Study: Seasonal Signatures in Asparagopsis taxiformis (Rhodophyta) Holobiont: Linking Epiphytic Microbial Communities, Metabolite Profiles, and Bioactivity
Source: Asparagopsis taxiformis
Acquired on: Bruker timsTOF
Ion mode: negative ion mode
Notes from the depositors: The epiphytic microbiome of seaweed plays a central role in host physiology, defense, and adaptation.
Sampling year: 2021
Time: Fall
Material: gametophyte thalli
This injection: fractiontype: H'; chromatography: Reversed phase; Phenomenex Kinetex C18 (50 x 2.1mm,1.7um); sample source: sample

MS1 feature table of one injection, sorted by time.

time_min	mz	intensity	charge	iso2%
9.18	680.3177	7.4e3	-	-
9.18	640.3023	5.0e3	1	-
9.18	560.4363	3.5e3	-	-
9.21	281.2489	6.6e5	1	2
9.21	611.5439	2.2e4	1	13
9.21	787.4668	1.6e4	1	-
9.21	216.8329	7.9e3	-	-
9.21	604.4264	7.0e3	-	-
9.21	869.5089	2.9e3	1	-
9.24	737.4515	1.9e5	1	13
9.24	461.3636	3.1e4	1	-
9.24	295.2647	1.5e4	1	-
9.24	590.4462	6.4e3	-	-
9.24	516.2882	6.2e3	1	-
9.27	700.3241	4.7e4	1	6
9.27	695.3121	1.9e4	-	-
9.27	681.2961	1.2e4	-	-
9.27	666.3020	4.9e3	1	-
9.27	541.8348	4.2e3	-	-
9.27	476.2759	3.2e3	-	-
9.30	763.4664	5.5e4	1	-
9.30	467.2864	2.3e4	-	-
9.33	407.2653	7.8e4	-	-
9.33	577.4143	2.8e4	1	11
9.33	415.3069	1.7e4	-	-
9.33	813.4821	1.4e4	1	-
9.33	843.3929	1.3e4	1	107
9.33	606.4410	8.9e3	-	-
9.33	401.2911	6.7e3	-	-
9.33	444.2442	5.8e3	-	-
9.33	469.2864	3.1e3	-	-
9.36	574.4510	1.5e4	1	-
9.36	454.2732	9.5e3	-	-
9.39	997.4206	1.4e4	1	21
9.39	789.4822	1.4e4	1	-
9.39	468.2889	7.2e3	-	-
9.39	589.4146	7.1e3	1	-
9.43	839.4980	6.2e5	1	17
9.43	665.4396	7.4e3	1	-
9.43	618.4426	4.7e3	-	-
9.45	1109.3021	3.2e3	-	-
9.49	269.2489	1.2e5	1	2
9.49	453.2709	2.7e4	-	-
9.49	561.4197	1.4e4	1	-
9.49	599.5439	4.5e3	1	-
9.49	307.2644	3.6e3	-	-
9.49	455.2710	3.2e3	-	-
9.52	479.3743	1.7e5	1	-
9.52	465.3587	4.9e4	-	-
9.52	547.4043	1.7e4	-	-
9.52	691.4558	1.2e4	1	-
9.52	815.4972	9.9e3	-	-
9.52	282.2808	5.1e3	-	-
9.55	591.4301	5.9e4	1	11
9.55	1001.3713	5.3e3	-	-
9.55	555.8508	4.0e3	-	-
9.58	766.8547	5.9e3	-	-
9.58	652.2873	3.4e3	-	-
9.58	638.2710	3.3e3	-	-
9.58	603.4301	3.0e3	-	-
9.61	765.4825	2.8e6	1	13
9.61	658.2773	5.0e4	1	5
9.61	672.2930	1.8e4	1	-
9.61	881.4929	8.1e3	1	-
9.64	575.4349	2.9e4	1	-
9.67	791.4981	1.3e5	1	15
9.67	841.5132	9.9e4	-	-
9.67	242.1763	1.7e4	-	-
9.67	843.5175	1.7e4	-	-
9.67	157.1234	1.1e4	-	-
9.67	720.2943	8.4e3	1	-
9.67	395.3169	7.5e3	-	-
9.67	328.2859	3.6e3	-	-
9.67	602.4467	3.1e3	-	-
9.70	561.4194	2.3e4	1	10
9.73	295.2644	1.2e5	1	2
9.76	605.4456	7.9e3	1	-
9.76	523.3957	4.3e3	-	-
9.79	779.4973	3.9e4	1	-
9.79	867.5288	7.1e3	-	-
9.79	509.2614	5.7e3	-	-
9.82	369.3009	9.6e3	-	-
9.82	616.4618	5.2e3	-	-
9.85	569.8657	3.5e3	-	-
9.88	575.4347	6.2e4	1	11
9.88	339.3267	2.7e4	1	-
9.91	700.3236	1.2e5	1	5
9.91	658.2768	7.0e4	1	5
9.91	672.2925	2.5e4	1	-
9.91	516.2880	1.9e4	1	-
9.91	640.3028	1.6e4	1	-
9.91	676.2782	1.0e4	1	38
9.91	391.0211	9.6e3	-	-
9.91	476.2755	8.4e3	1	-
9.91	496.2816	7.8e3	1	-
9.91	666.3023	6.0e3	1	-
9.91	488.2571	5.8e3	-	-
9.91	332.2968	5.4e3	1	-
9.91	680.3175	5.2e3	1	-
9.91	405.0366	5.2e3	-	-
9.91	612.2713	4.4e3	-	-
9.94	283.2643	1.3e6	1	2
9.94	686.3080	3.7e5	1	5
9.94	613.5591	3.2e4	1	-
9.94	693.4709	3.0e4	1	-
9.94	312.2909	2.7e4	1	-
9.94	556.3006	6.5e3	1	-
9.94	757.6550	5.0e3	-	-
9.98	793.5133	6.9e5	1	15
9.98	555.2669	3.0e3	1	-
10.04	819.5287	3.2e4	1	17
10.04	769.5006	2.2e4	1	-
10.04	741.5150	1.3e4	1	-
10.07	629.4459	5.6e3	-	-
10.10	719.4860	3.0e4	1	-
10.10	451.2927	1.3e4	1	-
10.10	589.4504	1.2e4	1	-
10.10	309.2801	1.1e4	-	-
10.10	827.4950	1.0e4	-	-
10.10	813.4796	9.0e3	1	-
10.13	745.5018	1.2e4	1	-
10.16	653.5089	3.0e3	-	-
10.19	643.4611	7.9e3	1	-
10.19	767.5297	6.8e3	1	-
10.19	583.8812	3.7e3	-	-
10.22	771.4408	4.0e3	1	98
10.22	538.4483	3.0e3	-	-
10.25	421.8320	1.2e4	-	-
10.25	720.2939	1.1e4	1	-
10.25	405.2861	6.2e3	1	-
10.25	707.4864	5.8e3	-	-
10.25	328.2859	5.7e3	-	-
10.25	603.4664	5.4e3	1	-
10.25	441.2627	3.9e3	-	-
10.25	734.3087	3.2e3	-	-
10.25	575.4703	3.2e3	-	-
10.28	847.4972	3.0e3	-	-
10.31	375.2936	9.9e4	1	7
10.31	311.2955	1.6e4	-	-
10.31	670.5080	1.5e4	1	-
10.31	561.4518	1.4e4	1	-
10.35	800.5074	3.1e3	-	-
10.38	389.3091	1.3e5	1	7
10.38	367.3581	4.4e4	1	4
10.38	459.3271	9.4e3	1	-
10.38	829.4156	4.0e3	-	-
10.41	631.4612	8.4e3	1	-
10.41	616.4621	3.1e3	-	-
10.44	657.4768	6.7e4	1	14
10.44	821.5450	4.1e4	1	16
10.44	216.8329	8.5e3	-	-
10.44	733.5024	3.7e3	1	-
10.44	847.5635	3.0e3	-	-
10.47	686.3084	1.7e5	1	5
10.47	700.3241	5.7e4	1	6
10.47	683.4924	3.5e4	-	-
10.47	779.4958	1.3e4	1	-
10.47	676.2776	9.0e3	-	-
10.47	182.9888	4.2e3	-	-
10.47	755.4496	4.1e3	-	-
10.47	679.2756	3.5e3	-	-
10.47	678.2770	3.2e3	-	-
10.50	815.4944	3.2e4	1	18
10.50	829.5099	2.6e4	1	18
10.50	297.2803	1.6e4	-	-
10.50	805.4656	7.8e3	1	-
10.50	393.3741	6.4e3	1	-
10.53	365.2651	3.3e3	-	-
10.57	645.4770	9.4e4	1	12
10.57	329.2883	8.5e4	1	6
10.57	449.2943	4.8e4	-	-
10.57	931.4551	7.6e3	1	-
10.57	927.4687	7.4e3	1	-
10.60	671.4925	1.0e5	1	14
10.60	668.3181	2.3e4	1	-
10.60	682.3333	9.2e3	1	-
10.60	422.8404	7.2e3	2	-
10.60	759.5178	5.4e3	1	-
10.60	214.8348	4.9e3	-	-
10.63	564.4628	5.6e3	-	-
10.63	818.3073	4.9e3	1	-
10.63	687.4886	3.6e3	1	-
10.66	450.2961	1.8e4	-	-
10.66	871.5414	1.5e4	1	-
10.66	885.5567	1.0e4	-	-
10.66	720.2946	9.9e3	1	-
10.66	365.2846	6.8e3	1	-
10.66	832.3234	4.9e3	1	-
10.66	734.3092	4.4e3	-	-
10.69	519.3905	3.5e5	1	13
10.69	112.9856	3.0e4	-	-
10.69	423.4208	1.2e4	1	-
10.69	620.4838	7.6e3	-	-
10.72	659.4922	8.5e4	1	12
10.72	326.2703	3.6e4	1	-
10.72	435.8476	1.6e4	2	-
10.72	736.2882	1.3e4	1	-
10.72	743.5307	1.2e4	1	-
10.72	344.2809	7.2e3	1	-
10.72	282.2803	6.5e3	-	-
